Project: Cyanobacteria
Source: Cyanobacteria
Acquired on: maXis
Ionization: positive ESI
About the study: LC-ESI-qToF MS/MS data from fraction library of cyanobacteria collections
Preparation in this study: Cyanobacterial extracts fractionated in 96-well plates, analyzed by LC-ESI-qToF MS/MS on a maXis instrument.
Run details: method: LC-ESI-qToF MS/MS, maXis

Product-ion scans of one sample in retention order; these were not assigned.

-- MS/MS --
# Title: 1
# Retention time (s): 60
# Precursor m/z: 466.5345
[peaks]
129.9901 / 1.5
226.9484 / 1.6
332.9728 / 1.5
373.7751 / 1.3
384.3304 / 1.4
391.3387 / 1.5
403.7818 / 1.4
405.0162 / 1.5
426.2853 / 1.6
463.2729 / 2.5
463.3033 / 2.5
463.7794 / 2.2
464.2652 / 2.0
466.5353 / 100.0

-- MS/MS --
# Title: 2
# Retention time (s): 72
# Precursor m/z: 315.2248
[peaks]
131.0883 / 9.1
132.9613 / 10.3
162.9709 / 49.1
180.9842 / 23.5
200.0804 / 10.3
233.1215 / 9.1
235.0430 / 9.3
235.9745 / 9.9
240.9867 / 100.0
242.9813 / 19.2
254.9393 / 10.4
256.9631 / 11.9
313.2040 / 24.0
315.2215 / 85.9

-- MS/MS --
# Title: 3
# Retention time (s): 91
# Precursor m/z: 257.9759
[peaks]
107.0858 / 10.6
134.9556 / 50.2
162.9715 / 8.9
165.0578 / 9.4
178.9440 / 100.0
180.9401 / 11.1
183.0641 / 10.9
189.1664 / 8.9
196.9552 / 26.4
197.2162 / 8.6
197.9590 / 15.6
203.0246 / 9.1
231.0686 / 9.2
239.1482 / 15.5

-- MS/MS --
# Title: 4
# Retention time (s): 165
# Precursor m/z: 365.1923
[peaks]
105.0672 / 6.0
107.0467 / 5.6
133.0049 / 3.5
141.0726 / 4.0
151.0929 / 3.9
154.9509 / 3.3
216.1450 / 3.3
219.0309 / 3.3
220.9942 / 3.3
271.7159 / 3.3
298.9918 / 4.2
363.1421 / 5.0
363.1782 / 32.3
365.1929 / 100.0

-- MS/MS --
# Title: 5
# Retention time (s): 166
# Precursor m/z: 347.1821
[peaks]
131.0541 / 8.8
145.0625 / 11.3
161.1359 / 10.0
163.1100 / 11.7
195.0560 / 9.4
201.1347 / 8.9
259.1118 / 8.8
287.0980 / 8.8
291.1490 / 9.5
330.1801 / 11.4
331.1884 / 8.9
345.1074 / 14.2
345.1642 / 26.2
347.1816 / 100.0

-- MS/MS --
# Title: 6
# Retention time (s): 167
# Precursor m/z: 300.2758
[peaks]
125.0589 / 6.3
140.1397 / 7.5
159.1260 / 5.9
171.1190 / 5.3
175.1099 / 7.5
209.1470 / 9.7
219.0946 / 5.3
220.1002 / 10.0
223.0939 / 7.3
240.9870 / 8.5
260.1456 / 5.3
261.0388 / 5.2
263.7363 / 8.6
300.2760 / 100.0

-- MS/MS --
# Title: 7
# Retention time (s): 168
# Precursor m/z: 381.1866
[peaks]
133.0645 / 11.6
161.0912 / 13.9
165.0910 / 13.7
185.1187 / 12.1
207.1360 / 17.5
210.0926 / 11.9
263.7339 / 12.1
275.1351 / 11.4
294.0995 / 11.4
319.1075 / 16.4
342.1614 / 12.7
379.1331 / 19.8
379.1749 / 95.0
381.1860 / 100.0

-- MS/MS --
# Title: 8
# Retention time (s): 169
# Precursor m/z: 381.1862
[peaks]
133.0668 / 5.9
178.0588 / 7.0
207.0635 / 9.0
209.1142 / 9.0
219.0632 / 5.9
251.1257 / 5.7
263.0652 / 5.6
263.0945 / 7.9
293.0946 / 15.2
327.1604 / 7.1
331.1906 / 6.6
345.1645 / 7.6
379.1726 / 53.7
381.1851 / 100.0

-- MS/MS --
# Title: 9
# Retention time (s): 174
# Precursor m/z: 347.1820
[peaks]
145.0983 / 4.5
149.0957 / 2.9
154.0922 / 3.1
167.0634 / 3.0
201.0931 / 2.9
203.0706 / 4.4
229.0863 / 2.9
270.2772 / 3.0
290.0732 / 3.1
318.0917 / 3.4
329.1692 / 9.7
331.1884 / 3.8
345.1693 / 22.5
347.1817 / 100.0

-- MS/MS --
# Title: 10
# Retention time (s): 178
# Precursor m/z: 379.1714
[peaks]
133.0622 / 20.7
159.1159 / 17.3
177.0540 / 16.0
189.0514 / 18.7
190.0567 / 26.1
203.0983 / 16.5
219.0627 / 33.3
242.1696 / 30.0
291.0808 / 31.3
345.1664 / 19.8
377.1135 / 23.2
377.1555 / 65.5
377.1859 / 60.4
379.1711 / 100.0

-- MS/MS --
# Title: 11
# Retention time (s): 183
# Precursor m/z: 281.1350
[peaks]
137.0544 / 9.7
158.9578 / 9.3
164.1003 / 9.2
169.0114 / 9.9
170.0376 / 10.3
195.0658 / 13.1
202.0728 / 10.7
203.0646 / 17.2
216.1156 / 9.9
221.0769 / 9.2
226.0735 / 9.0
261.0226 / 10.3
279.1159 / 15.7
281.1322 / 100.0

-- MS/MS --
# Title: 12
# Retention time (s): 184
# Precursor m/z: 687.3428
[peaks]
178.9999 / 4.2
189.0516 / 6.6
275.0869 / 9.0
343.1461 / 4.2
345.1672 / 11.2
347.1823 / 100.0
348.1829 / 24.8
349.1897 / 12.3
361.1610 / 12.8
362.1643 / 5.0
363.1752 / 49.2
364.1792 / 5.8
365.1911 / 6.6

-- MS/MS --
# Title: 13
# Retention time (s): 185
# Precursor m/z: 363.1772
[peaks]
189.0521 / 44.7
190.0576 / 11.4
215.0653 / 7.0
219.0619 / 10.1
246.0809 / 7.4
275.0899 / 22.2
287.0886 / 7.4
329.1702 / 7.0
331.1659 / 7.0
343.1522 / 6.9
345.1593 / 7.1
361.1607 / 67.6
361.1952 / 38.3
363.1764 / 100.0

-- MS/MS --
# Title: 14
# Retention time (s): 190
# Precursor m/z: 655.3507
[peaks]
163.0344 / 4.7
179.0004 / 13.1
197.0105 / 6.2
313.1794 / 5.5
319.1490 / 4.4
329.1696 / 7.3
331.1865 / 100.0
332.1882 / 16.3
345.1665 / 33.6
346.1670 / 10.6
347.1791 / 38.4
348.1825 / 11.4
349.1534 / 4.5
655.3484 / 5.6

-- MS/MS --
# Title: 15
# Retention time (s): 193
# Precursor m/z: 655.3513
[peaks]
151.0031 / 8.2
163.0342 / 8.2
179.0004 / 22.5
197.0103 / 9.1
329.1402 / 16.5
331.1872 / 100.0
332.1912 / 27.3
345.1660 / 56.2
346.1698 / 22.2
347.1528 / 42.3
347.1774 / 34.0
348.1551 / 9.8
349.1964 / 5.7
655.3488 / 15.8

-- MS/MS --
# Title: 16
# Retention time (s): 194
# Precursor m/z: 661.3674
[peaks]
157.0221 / 17.1
157.0512 / 11.8
291.1955 / 12.4
321.1665 / 14.5
345.1639 / 23.5
347.1824 / 12.2
348.1811 / 13.7
351.1505 / 29.0
353.1629 / 100.0
353.2288 / 13.9
355.1817 / 11.8
355.2131 / 12.0
357.1916 / 18.2
359.1624 / 14.9

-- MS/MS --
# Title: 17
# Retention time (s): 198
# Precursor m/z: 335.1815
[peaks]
85.9304 / 8.2
169.1040 / 7.4
177.1358 / 7.6
178.9948 / 9.6
237.1224 / 8.2
245.0800 / 12.0
257.1622 / 7.6
273.1415 / 10.2
289.2163 / 8.1
332.1928 / 8.5
333.1623 / 10.8
333.1947 / 16.1
333.2664 / 8.0
335.1823 / 100.0

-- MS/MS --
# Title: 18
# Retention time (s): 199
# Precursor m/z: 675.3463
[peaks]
185.0195 / 17.6
259.0936 / 19.4
329.1695 / 15.7
347.1385 / 13.1
347.1818 / 76.4
348.1834 / 36.6
349.1915 / 12.3
351.1548 / 100.0
352.1544 / 22.7
365.1907 / 18.8
367.2477 / 12.2
369.1603 / 18.9
385.1304 / 12.4
673.3463 / 12.5

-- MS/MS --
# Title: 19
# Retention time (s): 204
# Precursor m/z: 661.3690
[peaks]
187.1082 / 8.4
318.1457 / 6.2
319.1867 / 8.1
331.1878 / 17.7
332.1945 / 13.2
347.1526 / 11.8
348.1531 / 7.4
351.1509 / 6.2
353.1679 / 100.0
354.1703 / 28.1
355.1864 / 15.9
361.1967 / 8.3
658.3588 / 7.3
659.3568 / 7.7

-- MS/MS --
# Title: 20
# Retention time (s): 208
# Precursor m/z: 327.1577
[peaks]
109.0992 / 46.9
123.0409 / 51.1
135.0815 / 37.4
141.0542 / 83.7
147.0806 / 41.1
151.1454 / 56.8
175.0793 / 38.4
178.9994 / 100.0
189.1269 / 50.0
231.1713 / 55.8
273.1844 / 43.2
274.1873 / 50.5
291.1947 / 74.2
327.1568 / 66.8

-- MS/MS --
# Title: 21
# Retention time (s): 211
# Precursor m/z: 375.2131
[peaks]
178.0591 / 14.0
184.0147 / 10.1
203.0652 / 11.9
221.0742 / 13.8
243.1772 / 9.0
249.0755 / 9.1
252.1096 / 10.6
280.1765 / 9.0
287.1725 / 9.3
289.1048 / 20.8
329.1809 / 10.6
334.1577 / 9.0
373.1967 / 22.5
375.2136 / 100.0

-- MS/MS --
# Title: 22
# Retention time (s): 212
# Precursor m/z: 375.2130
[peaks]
101.0021 / 8.8
126.9468 / 8.8
130.0762 / 9.9
203.0502 / 8.3
217.0824 / 9.0
223.0286 / 8.8
227.1463 / 8.3
243.1316 / 9.1
289.1069 / 15.7
290.1145 / 8.2
316.1568 / 8.3
373.1581 / 20.8
373.2000 / 18.9
375.2118 / 100.0

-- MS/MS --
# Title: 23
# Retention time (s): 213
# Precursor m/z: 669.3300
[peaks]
161.0955 / 9.8
163.0356 / 22.5
179.0019 / 17.2
197.0107 / 10.3
233.0789 / 13.2
273.1083 / 10.4
329.1702 / 17.0
330.1717 / 10.3
331.1824 / 17.2
343.1537 / 9.7
345.1354 / 13.2
347.1811 / 100.0
348.1857 / 30.6
361.1931 / 17.2

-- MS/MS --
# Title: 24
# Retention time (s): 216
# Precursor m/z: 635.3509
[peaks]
110.0681 / 6.2
163.0345 / 19.1
203.0388 / 6.4
248.8491 / 6.2
257.0686 / 6.4
329.1719 / 100.0
330.1743 / 21.3
331.1795 / 8.7
332.2046 / 6.9
333.1960 / 8.7
374.6716 / 6.8
529.2480 / 8.5
606.7591 / 6.2
615.1950 / 7.4

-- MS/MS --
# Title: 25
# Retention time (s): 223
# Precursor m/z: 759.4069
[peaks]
345.2016 / 16.5
437.1917 / 100.0
438.1941 / 22.9
439.2017 / 7.6

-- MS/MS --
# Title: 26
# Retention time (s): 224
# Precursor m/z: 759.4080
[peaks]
345.2029 / 12.8
437.1921 / 100.0
438.1952 / 25.1

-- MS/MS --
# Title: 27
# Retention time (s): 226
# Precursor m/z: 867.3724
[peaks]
437.1911 / 10.1
451.2081 / 4.8
453.1668 / 100.0
454.1669 / 18.3
455.1656 / 10.6
455.2336 / 4.6
456.1798 / 5.1

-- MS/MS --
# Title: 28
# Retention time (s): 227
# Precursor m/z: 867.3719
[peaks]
437.1885 / 14.2
453.1658 / 100.0
454.1672 / 28.1
455.1675 / 18.4
456.1641 / 5.2

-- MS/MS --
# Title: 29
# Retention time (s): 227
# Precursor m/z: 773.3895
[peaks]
359.1802 / 16.9
360.1842 / 5.4
361.1957 / 7.5
434.1732 / 5.4
437.1932 / 100.0
438.1925 / 38.1
439.1980 / 8.4
440.2048 / 4.1
453.1667 / 5.4

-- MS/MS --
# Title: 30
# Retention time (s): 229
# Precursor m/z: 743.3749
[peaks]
119.0888 / 4.8
135.0855 / 4.9
201.1231 / 5.3
229.0794 / 4.7
265.0703 / 5.9
368.1084 / 5.4
369.1708 / 4.9
437.1909 / 100.0
438.1938 / 24.8
439.1978 / 13.0
453.1604 / 9.7
454.1671 / 5.4
574.2073 / 5.0
616.6873 / 5.0

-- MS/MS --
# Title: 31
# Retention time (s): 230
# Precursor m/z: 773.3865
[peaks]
247.2065 / 11.8
275.1153 / 11.1
292.1379 / 11.1
342.1873 / 11.3
375.1840 / 13.3
381.1367 / 14.4
411.2114 / 11.5
437.1916 / 100.0
438.2002 / 29.2
439.2036 / 14.2
493.4191 / 13.3
627.3003 / 13.3
769.2296 / 11.3
769.4587 / 11.1

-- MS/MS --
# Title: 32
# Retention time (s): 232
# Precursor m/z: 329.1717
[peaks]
109.0993 / 5.9
140.1452 / 3.7
168.0271 / 3.5
193.1179 / 5.2
203.0191 / 3.4
213.1765 / 3.5
218.0528 / 6.7
230.0292 / 3.5
251.1623 / 3.5
265.1129 / 3.5
271.1323 / 3.4
290.0092 / 4.9
327.1574 / 11.1
329.1721 / 100.0

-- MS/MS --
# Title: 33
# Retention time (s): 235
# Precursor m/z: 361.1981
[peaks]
109.0232 / 9.9
146.0694 / 12.7
177.0478 / 22.8
178.0584 / 16.4
192.0734 / 6.7
231.0975 / 6.3
232.1055 / 36.9
238.0793 / 6.1
249.1075 / 9.0
273.1090 / 88.8
274.1110 / 8.7
343.1862 / 10.1
359.1803 / 67.9
361.1972 / 100.0

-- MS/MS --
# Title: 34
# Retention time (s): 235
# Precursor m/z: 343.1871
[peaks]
94.9951 / 3.1
115.0873 / 3.2
138.1001 / 3.7
178.9974 / 3.9
199.0117 / 3.4
214.0662 / 4.4
227.0324 / 3.6
255.0619 / 3.3
261.0706 / 5.9
263.1489 / 3.4
299.1324 / 3.5
319.1538 / 4.1
323.1486 / 3.3
343.1850 / 100.0

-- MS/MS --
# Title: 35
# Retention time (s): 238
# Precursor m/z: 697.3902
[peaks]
171.1191 / 11.8
203.0673 / 15.7
247.0958 / 42.5
273.1077 / 16.5
273.1417 / 20.0
343.1808 / 24.9
344.1877 / 15.7
357.1615 / 14.7
359.1836 / 12.9
361.1965 / 100.0
362.1932 / 17.6
377.1874 / 22.2
695.3712 / 19.8
697.3924 / 26.9

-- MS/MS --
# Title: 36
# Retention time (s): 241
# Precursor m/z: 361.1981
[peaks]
177.0511 / 8.4
178.0575 / 13.8
232.1029 / 4.1
258.1586 / 6.2
273.1084 / 100.0
274.1133 / 14.5
343.1876 / 13.2
359.1812 / 7.8
361.1985 / 53.7

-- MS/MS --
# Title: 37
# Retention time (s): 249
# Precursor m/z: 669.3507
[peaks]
215.0694 / 10.7
277.1767 / 34.3
295.1870 / 11.6
296.2078 / 10.8
331.1890 / 12.4
343.1355 / 11.6
345.2037 / 100.0
346.2037 / 34.1
349.1968 / 46.4
363.1742 / 12.8
365.1797 / 14.0
377.1567 / 9.6
667.3307 / 9.7
667.3717 / 10.2

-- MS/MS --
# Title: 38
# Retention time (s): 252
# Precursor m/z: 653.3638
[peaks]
137.0590 / 6.7
277.1760 / 11.2
295.1877 / 9.4
296.1847 / 5.7
327.1550 / 46.8
328.1571 / 12.7
329.1673 / 10.4
330.1814 / 5.6
345.1994 / 7.7
349.1971 / 100.0
350.2004 / 23.2
365.1533 / 4.5
383.1808 / 5.6
651.3384 / 4.8

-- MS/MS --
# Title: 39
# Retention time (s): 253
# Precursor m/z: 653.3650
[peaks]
277.1813 / 13.6
278.1843 / 6.1
295.1860 / 7.5
327.1552 / 44.3
328.1632 / 13.9
329.1708 / 6.6
349.1974 / 100.0
350.1996 / 17.3
365.1643 / 5.7
383.1704 / 4.6
653.3564 / 4.7

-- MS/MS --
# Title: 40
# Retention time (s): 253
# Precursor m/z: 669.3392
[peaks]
137.0602 / 6.5
277.1790 / 54.6
278.1839 / 8.8
293.1085 / 7.0
295.1859 / 11.1
327.2173 / 30.9
343.1218 / 11.7
343.1821 / 8.1
344.1325 / 7.0
345.2025 / 100.0
346.2024 / 22.3
347.1868 / 6.4
349.1961 / 78.5
350.2019 / 20.2

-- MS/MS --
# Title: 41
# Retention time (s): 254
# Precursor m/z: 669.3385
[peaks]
137.0593 / 6.2
249.1832 / 6.3
277.1792 / 35.1
278.1803 / 12.8
295.1911 / 16.6
327.2144 / 20.9
343.1312 / 7.5
343.1876 / 11.9
345.2019 / 100.0
346.2060 / 28.4
349.1970 / 82.5
350.1978 / 13.4
351.2042 / 5.9
399.1385 / 5.9

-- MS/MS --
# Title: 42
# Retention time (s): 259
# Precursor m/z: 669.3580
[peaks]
147.0780 / 4.8
177.0493 / 8.0
213.1645 / 5.3
237.0730 / 6.4
243.1797 / 5.2
343.1902 / 4.8
345.2015 / 100.0
346.2065 / 27.1
504.2383 / 5.8
635.2809 / 5.2
667.3135 / 5.0
667.3392 / 4.9
667.4171 / 5.4
669.3502 / 15.4

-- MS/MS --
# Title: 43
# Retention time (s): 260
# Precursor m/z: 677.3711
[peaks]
129.9852 / 6.9
133.1149 / 7.1
143.0842 / 6.3
157.0987 / 6.6
329.1838 / 9.0
332.0102 / 7.4
365.0979 / 6.3
432.1973 / 8.1
515.3127 / 18.9
516.3089 / 17.1
521.2739 / 6.3
595.3259 / 6.3
627.3796 / 6.4
677.3698 / 100.0

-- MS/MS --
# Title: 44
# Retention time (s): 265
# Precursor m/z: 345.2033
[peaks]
121.0298 / 3.5
148.0477 / 3.3
178.0572 / 6.5
182.0461 / 5.5
203.1380 / 4.1
259.0872 / 6.1
261.1481 / 3.3
265.1192 / 3.5
266.1522 / 4.0
274.0995 / 4.1
275.0724 / 3.4
277.1794 / 5.0
343.1866 / 60.3
345.2039 / 100.0

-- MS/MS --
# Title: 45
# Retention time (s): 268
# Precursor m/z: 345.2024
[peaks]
97.9767 / 2.6
119.0825 / 2.4
132.0884 / 2.3
171.0853 / 2.6
177.0569 / 4.0
231.1838 / 2.9
279.2045 / 2.5
290.1821 / 2.4
291.7064 / 2.4
303.2331 / 2.3
311.1610 / 2.3
337.1914 / 2.4
343.1871 / 37.4
345.2031 / 100.0

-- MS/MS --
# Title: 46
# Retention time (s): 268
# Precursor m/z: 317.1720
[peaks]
74.0648 / 10.0
99.0454 / 11.0
131.0838 / 11.6
147.0856 / 9.4
154.0776 / 11.6
185.0897 / 10.4
226.1725 / 10.6
231.0597 / 9.4
231.1717 / 10.4
243.1491 / 11.2
273.1220 / 11.2
315.1845 / 13.2
315.2268 / 49.5
317.1696 / 100.0

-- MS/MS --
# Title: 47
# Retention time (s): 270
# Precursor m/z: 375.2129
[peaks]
146.0727 / 12.2
169.0787 / 13.5
191.0654 / 20.7
192.0736 / 24.5
246.1175 / 40.4
247.1261 / 13.9
263.1170 / 11.8
275.1299 / 18.1
287.1247 / 100.0
288.1257 / 15.9
357.2063 / 30.0
361.2068 / 11.5
373.1962 / 48.0
375.2124 / 77.1

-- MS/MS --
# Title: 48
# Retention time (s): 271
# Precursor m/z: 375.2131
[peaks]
191.0642 / 14.2
192.0782 / 8.6
245.1080 / 6.0
246.1185 / 11.0
258.1237 / 6.7
264.1252 / 5.5
275.1263 / 6.1
287.0893 / 6.6
287.1238 / 100.0
288.1287 / 11.0
355.1272 / 5.2
357.2000 / 19.0
373.1997 / 20.0
375.2119 / 59.7

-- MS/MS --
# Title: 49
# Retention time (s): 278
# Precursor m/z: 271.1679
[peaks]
117.0732 / 42.5
128.0578 / 30.4
129.0695 / 25.3
131.0825 / 26.3
143.0842 / 47.3
173.0935 / 26.3
186.0992 / 23.7
189.1270 / 41.7
199.1100 / 24.2
201.0940 / 29.3
213.1638 / 55.9
227.1810 / 38.2
255.1750 / 32.0
271.1668 / 100.0

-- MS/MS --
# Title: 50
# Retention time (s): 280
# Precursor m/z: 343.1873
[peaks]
153.0711 / 4.3
159.1209 / 3.3
173.1348 / 3.6
177.0505 / 12.0
178.0534 / 3.3
182.9737 / 4.4
198.9641 / 3.1
213.1675 / 3.9
261.0804 / 3.3
264.0669 / 4.0
288.0699 / 3.3
298.2280 / 3.2
341.1607 / 7.0
343.1858 / 100.0

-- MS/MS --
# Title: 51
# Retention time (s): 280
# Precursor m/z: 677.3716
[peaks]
145.0983 / 1.8
307.0152 / 1.4
332.2849 / 1.9
337.1654 / 1.4
343.1845 / 2.3
383.2123 / 2.1
421.1263 / 2.5
515.3165 / 14.2
516.3185 / 3.6
517.3231 / 1.5
537.2817 / 1.5
674.3846 / 1.9
674.8321 / 1.5
677.3707 / 100.0

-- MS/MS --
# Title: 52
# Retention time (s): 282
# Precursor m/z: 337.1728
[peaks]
109.1013 / 9.4
127.0544 / 11.0
131.0814 / 8.8
216.0805 / 9.0
250.1820 / 9.4
257.9736 / 9.2
258.2773 / 9.6
261.0773 / 8.6
266.1573 / 9.2
270.2316 / 8.4
305.1629 / 10.8
319.2289 / 8.4
335.2195 / 15.1
337.1733 / 100.0

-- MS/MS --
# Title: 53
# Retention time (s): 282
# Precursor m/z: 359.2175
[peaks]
103.0567 / 8.5
161.0929 / 5.5
163.8938 / 5.7
165.0680 / 7.4
177.0509 / 6.8
200.1141 / 7.0
216.0688 / 5.9
251.0548 / 5.5
281.2399 / 5.4
317.1767 / 6.5
331.6552 / 6.2
339.1794 / 7.7
357.2016 / 10.1
359.2180 / 100.0

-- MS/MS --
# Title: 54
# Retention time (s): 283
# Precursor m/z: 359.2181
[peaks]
129.0658 / 6.4
192.0765 / 6.8
193.0321 / 8.1
201.0980 / 6.5
232.0955 / 6.8
241.9649 / 7.8
250.0878 / 6.5
279.1552 / 9.3
279.2243 / 7.4
313.1524 / 7.0
339.2045 / 7.1
357.1393 / 13.9
357.2025 / 18.4
359.2178 / 100.0

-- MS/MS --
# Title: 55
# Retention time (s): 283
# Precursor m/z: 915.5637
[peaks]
151.0039 / 8.3
313.1479 / 8.7
331.1567 / 100.0
332.1605 / 23.9
333.1604 / 12.2
337.1726 / 5.9
349.1662 / 10.5
623.3619 / 82.6
624.3660 / 40.4
625.3656 / 14.7

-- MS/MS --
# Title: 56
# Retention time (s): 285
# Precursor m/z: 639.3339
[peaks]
166.9778 / 8.5
315.1915 / 25.6
316.2010 / 10.6
329.1183 / 25.9
330.1176 / 13.3
343.1895 / 12.2
344.1895 / 10.1
345.1353 / 10.2
345.2013 / 18.4
346.1223 / 8.6
347.1292 / 100.0
347.1753 / 13.1
348.1333 / 29.6
351.1444 / 7.7

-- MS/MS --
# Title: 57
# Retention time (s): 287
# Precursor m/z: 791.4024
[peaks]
115.0362 / 5.8
127.0431 / 8.2
154.9979 / 5.4
313.2720 / 8.9
332.1736 / 5.5
452.9264 / 5.5
481.2696 / 5.7
495.7164 / 6.6
497.3024 / 8.7
535.1672 / 11.1
629.3553 / 11.1
659.3646 / 23.1
660.3574 / 13.6
791.4020 / 100.0

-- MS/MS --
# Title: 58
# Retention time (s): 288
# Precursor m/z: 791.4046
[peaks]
147.0371 / 3.5
314.2740 / 5.0
337.1215 / 4.9
347.0979 / 4.1
375.2185 / 4.4
444.2256 / 3.9
481.3182 / 3.6
497.2990 / 4.0
535.1589 / 4.6
629.3494 / 5.1
659.3585 / 18.5
660.3650 / 7.8
719.3461 / 3.5
791.4014 / 100.0

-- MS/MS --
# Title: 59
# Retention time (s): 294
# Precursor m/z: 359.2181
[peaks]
147.0396 / 4.4
147.1145 / 5.6
161.0929 / 6.0
259.0841 / 4.5
277.1753 / 13.1
278.1799 / 17.5
300.7944 / 7.4
315.1949 / 5.4
324.2197 / 5.3
340.1324 / 5.1
342.2386 / 4.9
357.1472 / 25.6
357.1980 / 6.5
359.2178 / 100.0

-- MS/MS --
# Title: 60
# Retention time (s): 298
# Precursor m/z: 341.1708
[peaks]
133.0785 / 8.5
139.0752 / 9.8
177.0540 / 8.8
182.1297 / 8.2
208.1273 / 9.2
214.0435 / 8.8
223.0645 / 8.8
275.1125 / 9.7
277.1780 / 10.7
278.0518 / 8.5
295.2218 / 8.2
332.1234 / 8.8
339.1911 / 18.7
341.1705 / 100.0

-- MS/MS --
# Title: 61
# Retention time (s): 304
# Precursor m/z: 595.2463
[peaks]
155.1168 / 8.3
158.9954 / 7.8
164.9402 / 7.8
182.9942 / 11.3
188.9501 / 7.8
195.0476 / 8.0
199.1354 / 8.1
204.9462 / 9.4
243.1240 / 7.8
259.1641 / 8.4
285.0545 / 8.8
295.1965 / 8.0
544.1825 / 8.4
595.2448 / 100.0

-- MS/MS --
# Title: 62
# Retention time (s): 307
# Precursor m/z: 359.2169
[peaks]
109.0973 / 8.8
144.0814 / 11.3
149.0959 / 9.8
191.0959 / 10.0
247.2365 / 15.8
257.1274 / 9.1
265.2542 / 12.1
279.1912 / 9.8
339.2816 / 14.3
356.2746 / 13.5
357.1469 / 63.8
357.2034 / 51.3
357.2582 / 50.1
359.2160 / 100.0

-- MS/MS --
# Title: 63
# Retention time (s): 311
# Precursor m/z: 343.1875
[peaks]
93.0673 / 5.9
137.0601 / 7.4
204.0783 / 5.7
215.1426 / 5.1
218.8633 / 5.7
227.0205 / 5.2
240.1234 / 5.5
249.1948 / 6.1
277.1779 / 8.6
289.0914 / 5.1
309.2461 / 12.3
327.2050 / 10.1
341.2700 / 5.1
343.1863 / 100.0

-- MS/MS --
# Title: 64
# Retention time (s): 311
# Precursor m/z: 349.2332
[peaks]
176.0305 / 6.8
177.0168 / 6.7
191.1427 / 7.8
206.0907 / 7.5
210.0929 / 9.3
233.1216 / 8.0
237.0736 / 8.8
263.0624 / 8.8
289.1659 / 6.8
298.1907 / 8.1
301.2090 / 7.5
314.1748 / 7.3
347.1741 / 10.7
349.2305 / 100.0

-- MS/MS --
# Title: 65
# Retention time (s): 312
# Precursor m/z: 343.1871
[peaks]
107.9672 / 3.6
137.0569 / 3.9
143.0916 / 3.4
145.0961 / 3.3
166.1106 / 3.5
263.1656 / 3.4
277.1748 / 7.5
293.2585 / 3.3
309.1419 / 3.9
309.2392 / 6.8
326.1689 / 4.0
328.2751 / 4.5
336.1361 / 3.6
343.1874 / 100.0

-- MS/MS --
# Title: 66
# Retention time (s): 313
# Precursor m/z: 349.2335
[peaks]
151.0098 / 6.1
168.0143 / 5.4
189.1227 / 7.0
211.0286 / 5.2
225.1291 / 6.5
246.9377 / 5.3
249.0408 / 5.5
257.0731 / 6.6
294.2546 / 5.5
308.9648 / 5.9
347.1775 / 6.5
347.2220 / 5.9
347.2493 / 7.0
349.2341 / 100.0

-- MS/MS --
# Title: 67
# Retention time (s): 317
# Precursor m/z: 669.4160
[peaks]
146.0399 / 4.9
175.1469 / 4.2
271.1585 / 4.2
298.2249 / 4.2
313.2672 / 6.9
347.0759 / 4.3
347.2057 / 4.3
361.1596 / 4.9
501.2493 / 4.3
513.2446 / 4.5
642.7083 / 4.2
667.3421 / 4.7
667.7784 / 4.2
669.4166 / 100.0

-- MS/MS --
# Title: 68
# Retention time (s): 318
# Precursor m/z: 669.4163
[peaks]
259.0840 / 3.7
289.0639 / 5.1
329.0937 / 3.9
339.1822 / 3.9
363.1649 / 6.4
373.2011 / 3.8
400.2389 / 3.8
582.2576 / 3.7
601.1581 / 3.8
602.8704 / 4.5
654.8948 / 3.8
665.4747 / 3.9
666.3319 / 4.3
669.4142 / 100.0

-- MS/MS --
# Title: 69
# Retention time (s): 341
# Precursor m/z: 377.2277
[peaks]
131.0814 / 7.0
173.1348 / 6.7
175.0730 / 6.7
184.1360 / 6.3
195.1227 / 6.2
205.9875 / 6.7
215.0869 / 8.8
249.1379 / 6.7
252.8840 / 6.7
271.1451 / 6.3
298.8884 / 6.9
311.1057 / 6.4
328.1521 / 6.8
377.2288 / 100.0

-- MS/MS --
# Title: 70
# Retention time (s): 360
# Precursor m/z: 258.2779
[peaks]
109.0971 / 5.8
154.0830 / 5.7
158.9578 / 6.1
173.1270 / 5.7
180.0857 / 7.4
192.9795 / 5.8
198.0220 / 5.7
221.1183 / 6.7
225.8073 / 5.9
241.1605 / 5.4
256.2611 / 6.9
256.2982 / 39.4
256.7538 / 5.4
258.2774 / 100.0

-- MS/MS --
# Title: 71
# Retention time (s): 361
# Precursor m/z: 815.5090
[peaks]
159.1262 / 8.3
181.1238 / 8.9
217.0826 / 8.2
243.1120 / 9.7
291.2274 / 8.3
360.1791 / 8.7
395.1789 / 8.9
397.1571 / 8.9
405.2123 / 8.7
459.1752 / 8.3
479.1952 / 8.2
485.0731 / 10.8
813.4535 / 11.5
815.5125 / 100.0

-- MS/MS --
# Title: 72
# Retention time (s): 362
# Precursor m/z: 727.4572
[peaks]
140.0699 / 6.9
161.1133 / 6.7
230.1682 / 7.0
248.1278 / 7.3
297.0782 / 6.6
299.1229 / 6.6
301.1089 / 7.5
327.9688 / 6.6
355.1203 / 7.7
367.6932 / 9.3
649.0821 / 8.6
651.3101 / 7.3
662.3791 / 6.6
727.4601 / 100.0

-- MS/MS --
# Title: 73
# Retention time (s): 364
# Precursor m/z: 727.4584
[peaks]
139.1125 / 6.4
151.0316 / 11.7
169.0269 / 8.4
223.0908 / 6.6
297.1909 / 6.5
327.2189 / 7.4
576.3033 / 6.5
690.8247 / 7.7
696.8906 / 7.6
698.7991 / 6.6
723.5017 / 7.4
725.3099 / 6.6
725.4166 / 12.7
727.4561 / 100.0

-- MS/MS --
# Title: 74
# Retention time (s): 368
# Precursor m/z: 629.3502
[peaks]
163.1431 / 2.8
271.1699 / 2.4
273.1838 / 2.4
291.1982 / 2.6
313.2715 / 9.9
314.2687 / 3.1
373.1119 / 6.0
446.3242 / 2.7
497.3054 / 19.8
498.3159 / 4.3
625.4072 / 2.4
626.3957 / 3.9
627.3550 / 3.6
629.3483 / 100.0

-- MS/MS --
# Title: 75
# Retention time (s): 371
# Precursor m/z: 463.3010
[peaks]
121.0671 / 6.4
198.1370 / 6.8
201.0952 / 7.1
211.1125 / 6.8
243.1181 / 7.1
332.7418 / 8.3
337.1547 / 10.0
377.6906 / 6.8
384.7047 / 8.0
386.9644 / 6.7
391.2162 / 8.0
423.2002 / 7.6
461.2903 / 12.1
463.3008 / 100.0

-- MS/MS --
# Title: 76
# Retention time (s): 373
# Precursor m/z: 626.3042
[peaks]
170.9759 / 7.9
177.0538 / 7.3
206.0848 / 6.9
219.0575 / 7.9
229.1154 / 7.5
313.2686 / 11.1
315.2303 / 8.3
337.2279 / 7.5
347.2798 / 8.3
455.2212 / 8.0
474.0630 / 9.3
547.7638 / 7.6
623.3623 / 13.2
626.3056 / 100.0

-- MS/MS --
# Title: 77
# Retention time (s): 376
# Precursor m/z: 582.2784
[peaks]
115.0344 / 8.5
234.1289 / 8.8
235.0312 / 8.8
255.1369 / 8.3
279.0320 / 8.3
292.2033 / 9.0
324.1559 / 9.7
349.1784 / 8.1
438.2443 / 10.1
455.2008 / 10.8
511.2184 / 8.8
557.1633 / 8.7
578.7730 / 9.6
582.2744 / 100.0

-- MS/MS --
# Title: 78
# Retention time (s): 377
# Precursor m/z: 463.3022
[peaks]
135.0005 / 2.5
169.1266 / 2.8
177.0334 / 2.7
188.0572 / 2.8
199.0952 / 6.6
214.1167 / 3.0
215.0860 / 3.7
216.0929 / 3.6
221.1398 / 2.6
260.1464 / 2.7
331.2504 / 2.9
337.1679 / 6.4
377.1927 / 3.3
463.3020 / 100.0

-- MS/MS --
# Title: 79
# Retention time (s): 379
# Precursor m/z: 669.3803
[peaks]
239.2294 / 7.9
278.7028 / 9.0
287.1423 / 8.1
315.2844 / 8.7
331.1448 / 8.2
363.2068 / 24.5
413.1405 / 19.8
497.3087 / 30.8
549.2795 / 9.4
637.3864 / 12.0
657.7924 / 7.9
667.3415 / 10.5
667.3754 / 13.6
669.3829 / 100.0

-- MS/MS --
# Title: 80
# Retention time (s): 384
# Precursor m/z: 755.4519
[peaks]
175.1103 / 6.6
199.0994 / 7.5
257.1469 / 6.6
316.1256 / 7.8
350.1646 / 6.7
360.2210 / 6.7
367.0717 / 6.6
403.2399 / 7.8
419.1902 / 6.7
420.1906 / 7.1
428.2315 / 7.5
529.3316 / 6.7
753.3969 / 6.7
755.4509 / 100.0

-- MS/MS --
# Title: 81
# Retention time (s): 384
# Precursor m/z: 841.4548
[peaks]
131.0476 / 4.4
169.0973 / 4.4
225.0459 / 5.3
251.1344 / 4.4
313.2697 / 9.0
393.1562 / 4.5
478.3571 / 5.4
521.2077 / 4.5
585.2145 / 10.1
587.2150 / 4.4
659.3587 / 11.0
660.3716 / 15.7
680.4122 / 4.5
841.4543 / 100.0

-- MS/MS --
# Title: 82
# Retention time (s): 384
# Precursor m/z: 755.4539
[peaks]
117.1360 / 6.0
154.1323 / 5.6
226.9459 / 6.0
241.0654 / 7.0
296.1839 / 7.2
308.0878 / 6.1
347.1953 / 6.3
348.1862 / 6.0
368.1556 / 6.3
401.2003 / 6.9
567.7936 / 8.5
587.2843 / 5.8
753.4080 / 8.0
755.4549 / 100.0

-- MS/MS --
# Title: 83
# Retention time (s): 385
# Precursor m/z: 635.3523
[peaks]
79.0307 / 4.9
175.9436 / 5.5
208.0959 / 6.2
313.2673 / 9.6
314.2706 / 11.3
325.1763 / 9.7
329.2079 / 100.0
330.2109 / 34.4
331.2163 / 10.1
372.9255 / 5.6
453.3189 / 8.7
550.3114 / 5.2
633.3423 / 5.0
635.3431 / 9.7

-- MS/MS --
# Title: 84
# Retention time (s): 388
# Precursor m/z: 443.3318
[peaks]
133.0898 / 8.2
145.0864 / 10.9
168.1121 / 11.1
169.0476 / 9.8
201.1317 / 9.3
209.1014 / 8.4
235.0703 / 10.2
329.2455 / 8.6
339.2193 / 7.9
426.3050 / 8.1
441.2621 / 19.9
441.3145 / 9.5
441.7656 / 19.7
443.3360 / 100.0

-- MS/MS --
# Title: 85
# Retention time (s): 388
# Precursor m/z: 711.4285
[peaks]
129.0726 / 2.7
175.1048 / 3.2
263.1270 / 3.3
313.2776 / 6.0
327.1114 / 3.3
329.2055 / 5.8
607.2941 / 2.8
611.7312 / 2.8
693.4438 / 3.2
707.4825 / 3.7
708.4754 / 3.1
709.3168 / 3.4
709.4125 / 3.0
711.4283 / 100.0

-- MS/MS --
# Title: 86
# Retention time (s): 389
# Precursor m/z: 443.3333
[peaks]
127.1465 / 8.0
157.1015 / 8.9
187.1218 / 8.2
213.1243 / 8.7
263.0914 / 8.7
275.0100 / 8.4
291.2239 / 8.2
292.0397 / 9.1
315.1797 / 12.7
329.1700 / 8.9
441.1736 / 8.6
441.2769 / 10.0
441.7595 / 12.1
443.3326 / 100.0

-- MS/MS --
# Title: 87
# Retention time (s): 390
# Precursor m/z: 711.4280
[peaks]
105.0668 / 4.2
185.1342 / 4.5
198.9673 / 4.3
203.1894 / 4.4
241.0341 / 6.6
306.1829 / 4.0
329.2078 / 7.3
375.2405 / 7.1
399.2368 / 4.3
404.2433 / 4.3
405.1602 / 7.5
708.4816 / 6.6
709.4219 / 5.4
711.4269 / 100.0

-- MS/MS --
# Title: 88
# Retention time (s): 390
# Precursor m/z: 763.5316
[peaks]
203.1071 / 10.7
242.9165 / 9.9
293.0951 / 11.1
301.1573 / 10.3
343.1384 / 11.9
385.2281 / 11.3
427.2390 / 15.7
457.4069 / 10.3
488.7050 / 9.5
497.3077 / 19.7
581.3129 / 9.5
761.4404 / 9.7
761.5036 / 10.7
763.5283 / 100.0

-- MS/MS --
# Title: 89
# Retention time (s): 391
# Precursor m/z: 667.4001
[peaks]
260.1006 / 5.7
293.1739 / 5.6
311.1127 / 8.6
347.2166 / 7.0
355.1781 / 5.8
361.1576 / 5.6
375.1764 / 6.6
597.2316 / 6.1
651.3548 / 6.7
663.4462 / 5.5
664.4399 / 10.1
665.3278 / 5.7
665.3807 / 11.0
667.4000 / 100.0

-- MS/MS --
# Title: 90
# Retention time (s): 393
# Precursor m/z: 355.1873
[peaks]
113.0976 / 4.8
118.0681 / 4.4
184.0388 / 4.4
228.1072 / 4.4
297.0641 / 5.0
312.2337 / 6.0
324.2018 / 6.1
333.1939 / 5.9
334.2228 / 5.8
335.2643 / 4.7
337.2717 / 5.6
353.1610 / 5.3
353.3555 / 4.4
355.1873 / 100.0

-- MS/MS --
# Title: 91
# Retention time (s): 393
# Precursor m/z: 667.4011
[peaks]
165.0911 / 2.4
189.0509 / 3.3
203.0729 / 3.2
217.0471 / 3.0
217.1175 / 3.8
270.3147 / 2.5
359.1972 / 2.6
361.1388 / 3.0
393.2342 / 3.0
475.2553 / 2.7
484.7920 / 2.5
594.8119 / 2.5
664.4450 / 5.7
667.4019 / 100.0
